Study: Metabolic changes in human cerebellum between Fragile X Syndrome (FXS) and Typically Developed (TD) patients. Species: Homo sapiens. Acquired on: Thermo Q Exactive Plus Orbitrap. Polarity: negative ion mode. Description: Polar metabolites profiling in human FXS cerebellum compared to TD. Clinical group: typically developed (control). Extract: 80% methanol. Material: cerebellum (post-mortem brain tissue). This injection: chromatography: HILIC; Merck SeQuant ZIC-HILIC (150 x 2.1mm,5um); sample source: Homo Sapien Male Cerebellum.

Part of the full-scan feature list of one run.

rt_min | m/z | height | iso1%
9.51 | 250.947 | 2.2e5 | 7
9.51 | 171.040 | 1.4e5 | -
9.51 | 101.023 | 1.3e5 | -
9.51 | 260.137 | 6.3e4 | -
9.51 | 302.045 | 5.0e4 | -
9.51 | 158.892 | 4.7e4 | -
9.51 | 374.030 | 4.2e4 | 12
9.51 | 94.992 | 3.9e4 | -
9.51 | 338.942 | 3.1e4 | -
9.51 | 203.942 | 2.9e4 | -
9.51 | 172.142 | 2.6e4 | -
9.51 | 199.001 | 2.5e4 | -
9.53 | 107.035 | 2.0e5 | -
9.53 | 101.060 | 1.7e5 | -
9.53 | 203.067 | 1.3e5 | -
9.53 | 302.993 | 8.4e4 | -
9.53 | 189.051 | 6.4e4 | -
9.53 | 82.029 | 5.0e4 | -
9.53 | 201.986 | 4.9e4 | -
9.53 | 134.035 | 4.7e4 | -
9.53 | 121.051 | 4.5e4 | -
9.53 | 137.035 | 3.5e4 | -
9.53 | 290.100 | 3.3e4 | -
9.53 | 110.024 | 2.8e4 | -
9.53 | 402.018 | 3.9e4 | -
9.55 | 288.977 | 7.9e4 | -
9.55 | 192.911 | 7.7e4 | -
9.55 | 275.125 | 7.2e4 | -
9.55 | 91.029 | 7.1e4 | -
9.55 | 148.051 | 6.9e4 | -
9.55 | 130.040 | 6.2e4 | -
9.55 | 150.066 | 5.4e4 | -
9.55 | 122.035 | 5.3e4 | -
9.55 | 120.011 | 5.1e4 | -
9.55 | 332.056 | 5.0e4 | -
9.55 | 213.942 | 4.7e4 | -
9.55 | 185.056 | 4.4e4 | -
9.55 | 145.013 | 4.2e4 | -
9.55 | 303.131 | 4.0e4 | -
9.55 | 118.040 | 4.0e4 | -
9.55 | 105.045 | 3.9e4 | -
9.55 | 351.100 | 3.8e4 | -
9.55 | 217.960 | 3.1e4 | -
9.55 | 93.000 | 3.0e4 | -
9.55 | 177.967 | 3.0e4 | -
9.55 | 116.922 | 2.9e4 | -
9.55 | 125.035 | 2.7e4 | -
9.55 | 287.148 | 2.5e4 | -
9.56 | 232.130 | 1.8e5 | 9
9.56 | 281.031 | 1.2e5 | 8
9.58 | 195.905 | 2.2e5 | 10
9.58 | 260.089 | 2.0e5 | 12
9.58 | 303.013 | 1.1e5 | 11
9.58 | 161.993 | 8.8e4 | -
9.58 | 347.040 | 7.6e4 | 12
9.58 | 230.126 | 5.9e4 | -
9.58 | 272.884 | 5.5e4 | -
9.58 | 127.039 | 2.6e4 | -
9.60 | 193.035 | 8.5e4 | -
9.60 | 333.004 | 7.8e4 | 12
9.60 | 242.052 | 2.6e4 | -
9.60 | 240.937 | 2.6e4 | -
9.60 | 223.994 | 2.4e4 | -
9.61 | 289.116 | 4.2e4 | -
9.61 | 400.990 | 3.1e4 | -
9.63 | 259.971 | 1.3e5 | -
9.63 | 245.114 | 1.1e5 | 16
9.63 | 261.029 | 7.8e4 | -
9.63 | 217.854 | 6.8e4 | -
9.63 | 318.987 | 5.7e4 | -
9.63 | 259.141 | 4.3e4 | -
9.63 | 228.944 | 3.9e4 | -
9.63 | 275.945 | 3.3e4 | -
9.63 | 290.946 | 3.2e4 | -
9.63 | 109.076 | 3.2e4 | -
9.63 | 360.015 | 2.8e4 | 20
9.63 | 293.909 | 2.6e4 | -
9.63 | 200.173 | 2.5e4 | -
9.63 | 237.989 | 2.2e5 | -
9.63 | 229.012 | 1.1e5 | -
9.63 | 294.832 | 4.0e4 | -
9.65 | 358.948 | 1.4e5 | 15
9.65 | 306.940 | 6.7e4 | -
9.65 | 328.938 | 6.3e4 | -
9.65 | 118.950 | 6.2e4 | -
9.65 | 357.948 | 5.3e4 | -
9.65 | 336.994 | 4.1e4 | -
9.65 | 316.854 | 2.5e4 | -
9.66 | 432.985 | 1.7e5 | 25
9.66 | 331.055 | 2.8e4 | -
9.66 | 455.926 | 2.4e4 | -
9.68 | 250.866 | 2.9e4 | -
9.68 | 294.826 | 7.1e4 | -
9.70 | 84.008 | 2.1e5 | -
9.70 | 103.002 | 1.3e5 | -
9.70 | 145.050 | 1.2e5 | -
9.70 | 308.058 | 8.3e4 | -
9.70 | 207.044 | 6.5e4 | -
9.70 | 103.998 | 6.3e4 | -
9.70 | 434.865 | 5.3e4 | -
9.70 | 96.964 | 4.1e4 | -
9.70 | 97.039 | 3.7e4 | -
9.70 | 269.091 | 3.7e4 | -
9.70 | 94.029 | 3.4e4 | -
9.70 | 532.843 | 3.4e4 | -
9.70 | 167.996 | 3.3e4 | -
9.70 | 548.816 | 2.8e4 | -
9.70 | 331.044 | 8.7e4 | 11
9.72 | 120.065 | 1.6e5 | -
9.72 | 414.846 | 9.0e4 | -
9.72 | 330.880 | 8.8e4 | -
9.72 | 201.051 | 8.5e4 | -
9.72 | 428.856 | 7.1e4 | -
9.72 | 294.872 | 6.6e4 | -
9.72 | 218.974 | 6.3e4 | -
9.72 | 510.860 | 4.6e4 | -
9.72 | 488.878 | 4.1e4 | -
9.72 | 316.828 | 3.9e4 | -
9.72 | 354.839 | 3.9e4 | -
9.72 | 319.827 | 3.8e4 | -
9.72 | 396.133 | 3.3e4 | -
9.72 | 326.989 | 3.2e4 | -
9.72 | 417.804 | 2.9e4 | -
9.72 | 183.138 | 2.8e4 | -
9.72 | 220.970 | 2.7e4 | -
9.72 | 107.049 | 2.7e4 | -
9.73 | 512.823 | 6.1e4 | -
9.73 | 448.816 | 4.1e4 | -
9.73 | 262.964 | 3.4e4 | -
9.75 | 219.062 | 2.1e5 | -
9.75 | 390.901 | 1.8e5 | -
9.75 | 446.822 | 8.9e4 | -
9.75 | 431.037 | 7.6e4 | -
9.75 | 317.039 | 7.1e4 | -
9.75 | 196.883 | 5.2e4 | -
9.75 | 97.028 | 4.9e4 | -
9.75 | 301.033 | 3.3e4 | -
9.75 | 250.856 | 6.4e4 | -
9.77 | 98.973 | 1.7e5 | -
9.77 | 196.950 | 1.6e5 | -
9.77 | 139.006 | 8.6e4 | -
9.77 | 231.135 | 7.2e4 | -
9.77 | 178.939 | 7.0e4 | -
9.77 | 288.132 | 7.0e4 | -
9.77 | 376.952 | 5.3e4 | -
9.77 | 277.984 | 4.8e4 | -
9.77 | 298.157 | 4.3e4 | -
9.77 | 110.975 | 4.0e4 | -
9.77 | 363.125 | 3.7e4 | -
9.77 | 294.928 | 3.0e4 | -
9.78 | 320.826 | 3.1e4 | -
9.80 | 158.925 | 1.8e5 | -
9.80 | 334.880 | 1.3e5 | -
9.80 | 170.996 | 1.3e5 | -
9.80 | 395.130 | 1.1e5 | -
9.80 | 591.978 | 6.9e4 | -
9.80 | 396.023 | 6.6e4 | -
9.80 | 447.818 | 6.4e4 | -
9.80 | 322.826 | 4.7e4 | -
9.80 | 143.034 | 4.3e4 | -
9.80 | 322.986 | 3.6e4 | -
9.80 | 136.961 | 3.3e4 | -
9.80 | 396.992 | 2.5e4 | -
9.80 | 127.050 | 2.4e4 | -
9.80 | 246.073 | 1.4e5 | 6
9.80 | 374.957 | 1.2e5 | -
9.80 | 472.934 | 9.0e4 | 10
9.82 | 357.000 | 2.2e5 | -
9.82 | 494.001 | 1.8e5 | 7
9.82 | 133.007 | 1.7e5 | -
9.82 | 278.975 | 1.6e5 | -
9.82 | 312.172 | 1.4e5 | -
9.82 | 299.015 | 1.3e5 | 7
9.82 | 133.020 | 1.3e5 | -
9.82 | 265.148 | 1.3e5 | -
9.82 | 201.037 | 1.1e5 | -
9.82 | 232.902 | 9.5e4 | -
9.82 | 236.903 | 8.5e4 | -
9.82 | 125.023 | 7.9e4 | -
9.82 | 180.882 | 7.0e4 | -
9.82 | 234.985 | 6.9e4 | -
9.82 | 130.050 | 6.8e4 | -
9.82 | 141.018 | 5.9e4 | -
9.82 | 182.996 | 5.9e4 | -
9.82 | 203.064 | 5.6e4 | -
9.82 | 240.072 | 5.2e4 | -
9.82 | 144.110 | 4.9e4 | -
9.82 | 266.968 | 4.9e4 | -
9.82 | 344.050 | 4.8e4 | -
9.82 | 570.912 | 4.8e4 | 13
9.82 | 228.062 | 4.3e4 | -
9.82 | 159.029 | 3.5e4 | -
9.82 | 183.967 | 3.3e4 | -
9.82 | 314.989 | 2.8e4 | -
9.82 | 255.913 | 2.7e4 | -
9.82 | 295.989 | 2.6e4 | -
9.82 | 430.930 | 2.6e4 | -
9.82 | 711.937 | 2.5e4 | -
9.82 | 227.129 | 2.5e4 | -
9.82 | 236.971 | 2.5e4 | -
